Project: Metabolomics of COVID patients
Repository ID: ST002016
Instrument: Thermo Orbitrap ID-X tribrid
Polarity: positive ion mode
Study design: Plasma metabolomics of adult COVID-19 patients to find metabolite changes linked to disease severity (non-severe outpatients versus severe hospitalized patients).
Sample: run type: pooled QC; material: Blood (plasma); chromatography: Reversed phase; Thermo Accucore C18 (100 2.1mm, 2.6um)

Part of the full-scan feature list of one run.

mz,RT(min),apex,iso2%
235.102,1.67,1.7e5,-
522.089,1.67,1.5e5,-
129.018,1.68,1.3e6,-
139.003,1.68,9.5e5,-
147.029,1.68,3.2e5,-
114.066,1.69,1.1e6,-
114.055,1.69,9.4e5,-
293.108,1.69,5.7e5,-
175.024,1.69,2.9e5,-
192.069,1.69,2.1e5,-
133.032,1.69,1.9e5,-
230.981,1.69,1.7e5,-
235.085,1.70,4.2e5,-
221.096,1.70,2.1e5,-
262.129,1.71,1.5e6,-
143.118,1.71,3.9e5,-
202.180,1.71,2.9e5,-
233.113,1.72,3.0e5,-
223.021,1.73,4.3e5,-
143.082,1.73,2.3e5,-
377.057,1.73,2.0e5,-
84.960,1.74,1.8e6,-
228.098,1.74,3.0e5,-
95.086,1.74,2.8e5,-
169.031,1.74,2.8e5,-
268.983,1.74,2.0e5,-
158.118,1.75,1.2e6,-
141.041,1.75,1.8e5,-
330.327,1.75,1.8e5,-
361.063,1.76,2.6e5,-
79.021,1.77,1.8e6,-
170.033,1.77,7.8e5,-
208.154,1.77,2.2e5,-
88.103,1.77,1.5e5,-
213.124,1.78,1.3e6,-
199.046,1.78,3.0e5,-
191.018,1.78,2.3e5,-
207.013,1.78,2.0e5,-
300.130,1.78,1.9e5,-
115.075,1.78,1.8e5,-
337.064,1.79,1.4e6,-
221.092,1.79,2.2e5,-
138.043,1.80,1.6e6,-
375.011,1.80,1.9e5,-
293.112,1.80,1.7e5,-
293.108,1.81,4.1e5,-
119.035,1.81,1.8e5,-
110.035,1.81,1.7e5,-
252.988,1.82,6.5e5,-
273.085,1.82,6.1e5,-
305.074,1.82,1.6e5,-
159.028,1.83,1.9e5,-
132.096,1.83,1.7e5,-
166.072,1.84,5.4e5,-
324.129,1.85,2.9e5,-
154.084,1.86,2.6e5,-
195.032,1.86,2.2e5,-
84.960,1.88,1.5e6,-
200.128,1.88,3.1e5,-
101.024,1.88,2.4e5,-
312.121,1.88,1.6e5,-
132.099,1.88,1.3e6,-
216.055,1.88,1.5e5,-
477.104,1.89,8.4e5,-
468.109,1.89,1.9e5,-
279.159,1.90,6.1e5,-
146.081,1.90,5.7e5,-
87.044,1.90,4.8e5,-
115.050,1.90,1.7e5,-
419.099,1.91,2.7e5,-
340.197,1.91,1.9e5,-
205.064,1.92,7.2e5,-
86.098,1.93,6.5e5,-
188.128,1.93,3.4e5,-
86.099,1.93,3.1e5,-
86.099,1.93,2.2e5,-
102.055,1.94,8.4e5,-
233.113,1.94,1.5e5,-
228.075,1.94,1.4e5,-
282.120,1.95,1.7e6,-
133.033,1.95,5.1e5,-
170.092,1.95,1.5e5,-
293.081,1.95,1.5e5,-
293.088,1.96,7.4e5,-
235.085,1.96,2.7e5,-
220.042,1.96,1.7e5,-
79.021,1.97,1.4e6,-
133.033,1.97,1.0e6,-
293.107,1.97,6.6e5,-
231.084,1.97,6.1e5,-
369.069,1.97,5.2e5,-
265.059,1.97,3.1e5,-
69.034,1.97,2.6e5,-
229.038,1.97,2.3e5,-
147.047,1.97,1.6e5,-
439.076,1.97,1.4e5,-
116.071,1.98,1.6e6,-
79.021,1.98,1.5e6,-
102.055,1.98,1.1e6,-
346.124,1.98,4.8e5,-
265.022,1.98,4.3e5,-
347.013,1.98,4.2e5,-
335.029,1.98,3.5e5,-
192.033,1.98,3.1e5,-
267.017,1.98,1.6e5,-
351.096,1.99,1.5e6,-
124.028,1.99,1.1e6,-
127.037,1.99,9.2e5,-
293.108,1.99,7.7e5,-
143.002,1.99,5.2e5,-
124.991,1.99,4.4e5,-
176.052,1.99,4.2e5,-
345.026,1.99,3.4e5,-
115.023,1.99,2.9e5,-
134.045,1.99,2.7e5,-
371.064,1.99,2.3e5,-
81.010,1.99,2.2e5,-
211.028,1.99,2.1e5,-
88.040,2.00,3.4e5,-
235.099,2.00,2.6e5,-
90.015,2.00,2.5e5,-
233.060,2.00,2.1e5,-
253.066,2.00,1.7e5,-
201.087,2.00,1.7e5,-
522.089,2.00,1.7e5,-
161.012,2.00,1.6e5,-
168.018,2.00,1.5e5,-
293.088,2.01,8.4e5,-
293.055,2.01,5.4e5,-
203.023,2.01,4.2e5,-
160.060,2.02,1.1e6,-
317.056,2.02,3.6e5,-
208.064,2.02,3.4e5,-
240.978,2.02,2.9e5,-
235.119,2.02,2.7e5,-
311.313,2.02,2.5e5,-
392.051,2.02,1.6e5,-
302.020,2.03,3.4e5,-
235.100,2.03,3.0e5,-
337.015,2.03,3.0e5,-
208.975,2.03,1.6e5,-
90.055,2.04,5.5e5,-
196.072,2.04,3.1e5,-
344.014,2.04,3.0e5,-
370.024,2.04,1.5e5,-
154.047,2.05,4.6e5,-
201.123,2.05,1.6e5,-
116.071,2.06,1.4e6,-
371.020,2.06,1.2e6,-
102.055,2.06,1.1e6,-
165.055,2.06,7.8e5,-
231.145,2.06,2.7e5,-
173.128,2.06,1.8e5,-
79.021,2.07,1.3e6,-
215.139,2.07,6.7e5,-
96.045,2.07,2.3e5,-
229.118,2.07,2.1e5,-
129.066,2.07,2.0e5,-
98.984,2.07,1.8e6,-
186.112,2.07,4.4e5,-
204.134,2.07,2.7e5,-
159.149,2.08,1.7e5,-
250.112,2.08,1.5e5,-
237.087,2.09,4.0e5,-
118.123,2.09,3.1e5,-
143.034,2.10,2.2e5,-
102.055,2.11,9.6e5,-
214.090,2.11,3.1e5,-
527.083,2.12,6.0e5,-
183.078,2.13,6.8e5,-
107.049,2.13,5.6e5,-
137.060,2.13,3.7e5,-
469.078,2.13,2.6e5,-
137.073,2.13,2.0e5,-
121.065,2.14,1.1e6,-
262.129,2.14,3.8e5,-
103.054,2.14,3.3e5,-
118.065,2.14,1.9e5,-
363.155,2.14,1.7e5,-
174.058,2.14,1.6e5,-
109.065,2.15,2.2e5,-
77.039,2.15,1.7e5,-
188.075,2.15,1.5e5,-
204.063,2.16,3.1e5,-
176.038,2.16,2.3e5,-
219.134,2.17,3.6e5,-
218.466,2.17,1.5e5,-
100.076,2.18,5.3e5,-
293.081,2.18,1.9e5,-
164.074,2.20,1.3e6,-
293.089,2.20,7.5e5,-
119.016,2.20,2.3e5,-
293.108,2.20,1.0e6,-
265.022,2.20,2.7e5,-
288.119,2.20,2.4e5,-
306.155,2.20,1.9e5,-
111.972,2.20,1.7e5,-
113.969,2.20,1.6e5,-
177.102,2.21,8.6e5,-
293.055,2.21,4.9e5,-
133.033,2.21,4.0e5,-
203.983,2.21,1.9e5,-
208.064,2.21,1.8e5,-
231.134,2.21,1.8e5,-
267.017,2.21,1.4e5,-
146.027,2.21,1.4e5,-
98.984,2.22,1.5e6,-
102.055,2.22,1.3e6,-
293.088,2.22,9.3e5,-
247.049,2.22,6.2e5,-
207.018,2.22,6.0e5,-
243.055,2.22,4.1e5,-
73.274,2.22,3.2e5,-
176.052,2.22,3.0e5,-
293.113,2.22,2.6e5,-
203.122,2.22,2.0e5,-
265.059,2.22,1.9e5,-
261.144,2.22,1.8e5,-
160.060,2.23,1.2e6,-
245.077,2.23,9.2e5,10
217.082,2.23,7.8e5,-
220.129,2.23,3.9e5,-
235.085,2.23,3.8e5,-
74.060,2.23,3.2e5,-
208.975,2.23,2.2e5,-
124.028,2.23,1.9e5,-
246.063,2.23,1.6e5,-
233.125,2.24,1.6e6,-
206.980,2.24,5.8e5,-
230.186,2.24,3.4e5,-
329.029,2.24,2.7e5,-
294.096,2.25,6.4e5,-
267.059,2.25,4.4e5,-
233.113,2.25,2.7e5,-
175.090,2.25,2.7e5,-
142.086,2.25,2.6e5,-
284.500,2.25,1.7e5,-
194.039,2.25,1.5e5,-
344.134,2.26,1.2e6,-
74.060,2.26,3.4e5,-
159.113,2.26,1.9e5,-
193.000,2.26,1.6e5,-
98.984,2.27,1.6e6,-
326.124,2.27,1.9e5,-
158.081,2.27,1.7e5,-
86.060,2.28,1.1e6,-
84.081,2.28,1.8e5,-
173.092,2.28,1.5e5,-
114.055,2.29,3.8e5,-
235.085,2.29,3.5e5,-
97.029,2.29,1.6e5,-
235.098,2.30,6.1e5,-
233.150,2.30,3.9e5,-
127.039,2.30,3.4e5,-
203.139,2.30,1.8e5,-
188.055,2.31,3.6e5,-
317.056,2.31,3.6e5,-
85.029,2.31,3.6e5,-
343.339,2.32,9.8e5,-
144.102,2.32,3.8e5,-
259.092,2.32,2.1e5,-
293.078,2.32,1.5e5,-
227.064,2.32,1.5e5,-
175.144,2.33,1.5e5,-
84.045,2.34,6.9e5,-
144.992,2.34,3.3e5,-
300.155,2.34,2.0e5,-
129.066,2.35,1.6e6,-
79.021,2.35,1.2e6,-
299.037,2.35,3.6e5,-
159.076,2.37,6.3e5,-
100.112,2.37,4.3e5,-
242.158,2.37,2.7e5,-
188.115,2.37,2.2e5,-
245.161,2.37,1.9e5,-
293.089,2.38,7.7e5,-
307.083,2.38,6.4e5,-
74.097,2.38,3.9e5,-
237.087,2.38,3.8e5,-
174.058,2.38,2.1e5,-
166.072,2.38,1.6e5,-
186.112,2.39,7.2e5,-
293.117,2.39,1.5e5,-
322.077,2.40,1.7e5,-
307.114,2.41,1.0e6,-
316.096,2.41,2.3e5,-
203.082,2.42,1.4e6,-
102.055,2.42,1.4e6,-
100.112,2.42,1.3e6,-
83.086,2.42,1.7e5,-
218.048,2.42,1.7e5,-
175.087,2.43,3.3e5,-
344.014,2.43,3.2e5,-
263.044,2.43,1.5e5,-
153.041,2.44,1.5e6,-
79.021,2.44,9.7e5,-
72.081,2.44,7.5e5,-
199.046,2.44,5.0e5,-
344.342,2.44,2.5e5,-
203.139,2.44,2.3e5,-
98.984,2.45,1.5e6,-
172.144,2.45,4.6e5,-
194.118,2.45,2.2e5,-
343.107,2.45,1.7e5,-
143.082,2.46,6.2e5,-
112.051,2.46,3.5e5,-
261.145,2.46,3.2e5,-
131.086,2.46,2.5e5,-
181.036,2.46,2.3e5,-
308.117,2.46,1.5e5,-
258.108,2.46,1.5e5,-
293.089,2.47,7.5e5,-
145.032,2.47,3.7e5,-
303.112,2.47,3.2e5,-
144.066,2.47,3.0e5,-
189.123,2.47,2.7e5,-
349.054,2.47,2.7e5,-
296.106,2.47,2.1e5,-
96.045,2.47,1.6e5,-
98.984,2.48,1.5e6,-
174.124,2.48,5.0e5,-
86.060,2.48,4.0e5,-
235.085,2.48,3.8e5,-
185.092,2.48,2.6e5,-
203.093,2.48,2.2e5,-
116.071,2.49,9.0e5,-
84.045,2.49,7.0e5,-
462.176,2.49,6.3e5,-
190.071,2.49,1.9e5,-
242.094,2.50,7.1e5,34
214.082,2.50,3.0e5,-
397.106,2.50,1.7e5,-
79.021,2.51,8.7e5,-
193.068,2.51,5.8e5,-
170.065,2.51,3.8e5,-
205.053,2.51,2.8e5,-
385.129,2.51,1.9e5,-
145.050,2.52,8.2e5,-
277.176,2.52,2.2e5,-
293.079,2.52,1.8e5,-
260.149,2.53,8.0e5,-
174.991,2.53,7.2e5,-
199.083,2.53,2.2e5,-
146.081,2.54,8.0e5,-
293.117,2.54,1.8e5,-
99.008,2.54,1.8e5,-
129.066,2.56,6.8e5,-
168.063,2.56,4.9e5,-
189.123,2.57,2.7e5,-
203.049,2.58,5.0e5,-
300.108,2.58,2.8e5,-
188.128,2.58,2.1e5,-
369.025,2.58,1.7e5,-
227.175,2.58,1.4e5,-
84.045,2.60,6.4e5,-
102.970,2.60,5.1e5,-
326.127,2.60,2.6e5,-
116.986,2.61,1.1e6,-
293.108,2.61,7.4e5,-
235.099,2.61,4.6e5,-
166.026,2.62,1.3e6,-
88.953,2.62,1.9e5,-
158.096,2.62,1.7e5,-
206.118,2.62,1.5e5,-
288.004,2.63,7.9e5,-
164.074,2.63,4.5e5,-
215.175,2.63,2.0e5,-
106.964,2.63,1.7e5,-
169.047,2.63,1.5e5,-
147.047,2.63,1.4e5,-
98.984,2.64,1.4e6,-
229.640,2.64,8.2e5,-
160.060,2.66,1.3e6,-
230.152,2.66,1.6e5,-
357.008,2.67,1.5e5,-
99.044,2.68,9.1e5,-
84.045,2.68,6.0e5,-
233.126,2.68,2.7e5,-
233.113,2.68,2.3e5,-
155.002,2.68,1.5e5,-
230.139,2.69,3.7e5,-
293.090,2.70,9.0e5,-
286.129,2.70,6.6e5,-
290.135,2.70,4.6e5,-
235.087,2.70,3.1e5,-
187.028,2.70,2.2e5,-
268.104,2.70,2.1e5,-
367.991,2.70,2.0e5,-
251.106,2.71,7.4e5,-
234.080,2.71,1.8e5,-
226.094,2.72,8.6e5,-
98.984,2.73,1.1e6,-
189.043,2.73,2.2e5,-
271.093,2.73,5.1e5,-
144.066,2.73,4.7e5,-
155.081,2.73,4.6e5,-
152.057,2.73,2.0e5,-
114.091,2.73,1.7e5,-
160.076,2.74,1.5e6,-
177.102,2.74,2.3e5,-
